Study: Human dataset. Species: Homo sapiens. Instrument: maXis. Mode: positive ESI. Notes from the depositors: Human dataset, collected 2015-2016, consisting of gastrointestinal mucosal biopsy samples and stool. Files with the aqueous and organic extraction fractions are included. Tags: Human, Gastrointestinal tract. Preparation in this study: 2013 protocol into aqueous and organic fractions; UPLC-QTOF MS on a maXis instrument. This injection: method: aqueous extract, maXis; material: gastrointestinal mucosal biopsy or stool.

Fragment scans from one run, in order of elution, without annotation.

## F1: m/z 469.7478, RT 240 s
m=110.070 h=75 / m=120.079 h=62 / m=129.101 h=22 / m=130.085 h=18 / m=141.101 h=34 / m=155.094 h=15 / m=164.077 h=20 / m=167.077 h=15 / m=169.096 h=42 / m=171.110 h=22 / m=173.093 h=20 / m=175.123 h=21 / m=176.107 h=28 / m=181.108 h=24 / m=195.116 h=16 / m=209.100 h=47 / m=211.141 h=15 / m=220.107 h=17 / m=226.122 h=17 / m=243.142 h=22 / m=251.154 h=21 / m=262.135 h=43 / m=270.145 h=15 / m=272.160 h=18 / m=280.142 h=100 / m=282.145 h=18 / m=290.155 h=20 / m=296.101 h=19 / m=306.152 h=17 / m=315.102 h=15 / m=335.683 h=20 / m=348.160 h=15 / m=375.222 h=15 / m=379.199 h=16 / m=393.216 h=38 / m=411.240 h=20

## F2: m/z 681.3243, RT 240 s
m=124.079 h=12 / m=129.100 h=16 / m=136.074 h=27 / m=143.118 h=20 / m=170.100 h=12 / m=171.114 h=22 / m=175.121 h=14 / m=181.099 h=23 / m=199.109 h=25 / m=217.152 h=12 / m=237.121 h=30 / m=265.118 h=19 / m=313.117 h=33 / m=314.128 h=17 / m=328.674 h=13 / m=331.172 h=14 / m=344.158 h=37 / m=362.163 h=18 / m=380.177 h=20 / m=382.164 h=12 / m=401.180 h=14 / m=414.154 h=18 / m=419.195 h=28 / m=425.127 h=13 / m=481.055 h=12 / m=511.219 h=69 / m=512.222 h=29 / m=534.172 h=14 / m=563.293 h=12 / m=614.835 h=12 / m=622.028 h=100 / m=623.031 h=27 / m=628.312 h=13 / m=632.329 h=13 / m=640.830 h=12 / m=664.882 h=13

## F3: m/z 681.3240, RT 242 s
m=72.022 h=17 / m=102.055 h=16 / m=115.052 h=13 / m=116.096 h=14 / m=116.111 h=14 / m=134.067 h=15 / m=136.075 h=30 / m=157.062 h=14 / m=171.110 h=15 / m=183.149 h=17 / m=199.106 h=47 / m=215.139 h=21 / m=219.132 h=15 / m=237.123 h=21 / m=244.125 h=18 / m=269.161 h=15 / m=275.098 h=15 / m=305.138 h=13 / m=313.119 h=58 / m=318.146 h=16 / m=328.109 h=14 / m=378.228 h=14 / m=401.184 h=14 / m=403.705 h=13 / m=450.249 h=14 / m=465.232 h=18 / m=492.670 h=14 / m=493.213 h=14 / m=503.244 h=15 / m=511.216 h=38 / m=512.220 h=21 / m=530.764 h=13 / m=563.978 h=15 / m=622.026 h=100 / m=623.021 h=20 / m=634.879 h=14

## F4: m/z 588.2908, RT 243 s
m=110.071 h=43 / m=129.100 h=16 / m=136.074 h=100 / m=137.077 h=29 / m=140.072 h=18 / m=157.135 h=18 / m=185.093 h=16 / m=197.131 h=15 / m=199.101 h=13 / m=201.122 h=19 / m=213.086 h=27 / m=213.163 h=13 / m=231.123 h=17 / m=235.148 h=26 / m=236.145 h=15 / m=237.130 h=28 / m=240.133 h=15 / m=248.152 h=17 / m=254.163 h=41 / m=257.203 h=13 / m=263.137 h=23 / m=264.135 h=18 / m=272.170 h=21 / m=281.165 h=13 / m=288.131 h=16 / m=402.218 h=13 / m=407.412 h=21 / m=439.223 h=16 / m=465.241 h=18 / m=467.194 h=14 / m=516.291 h=71 / m=517.297 h=36 / m=518.305 h=22 / m=527.162 h=13 / m=530.235 h=16 / m=558.021 h=23

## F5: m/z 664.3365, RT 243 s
m=129.100 h=24 / m=130.106 h=9 / m=173.129 h=14 / m=201.085 h=10 / m=201.126 h=12 / m=206.058 h=10 / m=231.096 h=9 / m=244.096 h=10 / m=244.128 h=11 / m=273.157 h=14 / m=276.166 h=10 / m=314.227 h=10 / m=319.103 h=10 / m=319.153 h=10 / m=327.239 h=10 / m=368.226 h=15 / m=377.188 h=14 / m=419.928 h=12 / m=422.125 h=10 / m=443.220 h=12 / m=464.225 h=15 / m=478.670 h=10 / m=519.232 h=10 / m=540.016 h=16 / m=555.278 h=11 / m=558.007 h=10 / m=583.835 h=11 / m=596.459 h=11 / m=602.020 h=23 / m=603.027 h=13 / m=617.362 h=10 / m=622.029 h=100 / m=623.028 h=11 / m=625.018 h=10 / m=629.499 h=11 / m=653.818 h=11

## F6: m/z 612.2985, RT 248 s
m=110.070 h=29 / m=120.079 h=29 / m=129.102 h=20 / m=130.086 h=12 / m=136.076 h=25 / m=147.112 h=18 / m=166.060 h=37 / m=167.066 h=14 / m=174.085 h=12 / m=195.091 h=13 / m=197.102 h=13 / m=198.080 h=18 / m=200.101 h=12 / m=207.128 h=33 / m=216.101 h=12 / m=225.096 h=12 / m=235.118 h=34 / m=237.122 h=100 / m=238.122 h=25 / m=246.186 h=15 / m=265.115 h=70 / m=282.125 h=13 / m=285.139 h=22 / m=353.150 h=12 / m=364.200 h=14 / m=370.181 h=12 / m=400.154 h=13 / m=460.223 h=11 / m=463.752 h=12 / m=485.233 h=13 / m=497.203 h=16 / m=589.780 h=13 / m=589.823 h=12 / m=590.265 h=17 / m=590.323 h=14 / m=595.292 h=15

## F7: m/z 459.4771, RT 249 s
m=101.069 h=11 / m=110.070 h=86 / m=119.048 h=9 / m=120.080 h=65 / m=129.100 h=28 / m=130.086 h=18 / m=136.075 h=100 / m=137.080 h=9 / m=147.113 h=15 / m=162.102 h=8 / m=166.060 h=17 / m=174.091 h=9 / m=192.101 h=19 / m=193.098 h=9 / m=195.089 h=11 / m=200.099 h=11 / m=200.137 h=8 / m=201.122 h=8 / m=207.121 h=23 / m=212.117 h=9 / m=225.098 h=12 / m=233.123 h=9 / m=235.119 h=39 / m=236.119 h=11 / m=237.122 h=65 / m=238.127 h=8 / m=246.180 h=8 / m=257.139 h=27 / m=282.117 h=9 / m=283.143 h=16 / m=284.146 h=10 / m=285.134 h=14 / m=286.134 h=8 / m=382.148 h=16 / m=400.161 h=17 / m=441.196 h=10

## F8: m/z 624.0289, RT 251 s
m=393.971 h=3 / m=455.986 h=2 / m=475.993 h=2 / m=477.988 h=5 / m=540.004 h=11 / m=558.015 h=4 / m=622.028 h=100 / m=624.032 h=2

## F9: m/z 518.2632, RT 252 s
m=101.115 h=17 / m=120.077 h=29 / m=129.102 h=100 / m=167.128 h=17 / m=170.093 h=17 / m=175.115 h=22 / m=182.046 h=23 / m=185.055 h=21 / m=187.109 h=32 / m=191.085 h=16 / m=198.123 h=31 / m=200.136 h=19 / m=201.122 h=24 / m=203.063 h=42 / m=205.062 h=20 / m=211.163 h=16 / m=215.096 h=18 / m=216.099 h=25 / m=216.137 h=24 / m=217.131 h=17 / m=222.121 h=16 / m=223.181 h=17 / m=228.130 h=23 / m=300.159 h=21 / m=303.156 h=20 / m=310.098 h=18 / m=316.140 h=16 / m=329.220 h=19 / m=330.125 h=35 / m=344.145 h=23 / m=345.196 h=20 / m=366.177 h=16 / m=369.236 h=16 / m=397.204 h=17 / m=427.165 h=17 / m=435.818 h=19

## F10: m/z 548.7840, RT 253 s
m=110.071 h=9 / m=114.090 h=8 / m=120.079 h=9 / m=129.102 h=28 / m=130.103 h=8 / m=136.075 h=11 / m=141.102 h=10 / m=150.061 h=8 / m=155.119 h=8 / m=159.060 h=7 / m=159.112 h=100 / m=160.114 h=15 / m=167.081 h=14 / m=169.057 h=9 / m=184.109 h=13 / m=187.106 h=23 / m=195.074 h=15 / m=198.125 h=22 / m=200.139 h=11 / m=202.048 h=8 / m=209.093 h=14 / m=212.105 h=9 / m=215.100 h=8 / m=216.136 h=9 / m=224.103 h=13 / m=225.132 h=12 / m=226.118 h=10 / m=229.127 h=9 / m=254.109 h=8 / m=264.101 h=11 / m=292.091 h=19 / m=298.127 h=8 / m=330.126 h=8 / m=340.206 h=10 / m=405.242 h=7 / m=420.184 h=11

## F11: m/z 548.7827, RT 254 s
m=104.051 h=11 / m=114.089 h=16 / m=120.077 h=13 / m=129.102 h=66 / m=133.035 h=11 / m=136.073 h=11 / m=141.098 h=14 / m=150.056 h=12 / m=159.112 h=100 / m=170.091 h=11 / m=182.040 h=10 / m=183.108 h=11 / m=187.105 h=23 / m=191.077 h=17 / m=195.079 h=15 / m=195.108 h=10 / m=201.121 h=10 / m=205.067 h=13 / m=212.101 h=30 / m=213.106 h=11 / m=216.136 h=14 / m=226.118 h=20 / m=227.112 h=11 / m=228.133 h=16 / m=238.154 h=11 / m=239.149 h=14 / m=243.144 h=16 / m=258.151 h=10 / m=267.109 h=15 / m=298.139 h=11 / m=309.117 h=19 / m=323.171 h=14 / m=340.192 h=13 / m=344.138 h=12 / m=378.223 h=16 / m=448.237 h=12

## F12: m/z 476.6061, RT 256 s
m=129.101 h=100 / m=130.087 h=17 / m=147.114 h=10 / m=157.098 h=16 / m=157.130 h=15 / m=159.075 h=16 / m=167.081 h=21 / m=173.127 h=62 / m=185.091 h=46 / m=185.126 h=19 / m=186.093 h=10 / m=187.070 h=10 / m=198.088 h=22 / m=201.121 h=20 / m=222.123 h=13 / m=229.118 h=10 / m=240.132 h=24 / m=241.127 h=13 / m=242.148 h=12 / m=253.166 h=12 / m=254.114 h=11 / m=258.144 h=29 / m=270.189 h=11 / m=276.153 h=22 / m=280.163 h=18 / m=294.138 h=10 / m=298.176 h=21 / m=300.155 h=14 / m=311.166 h=11 / m=315.201 h=17 / m=316.149 h=14 / m=329.191 h=12 / m=344.224 h=15 / m=399.223 h=12 / m=404.251 h=23 / m=426.241 h=19
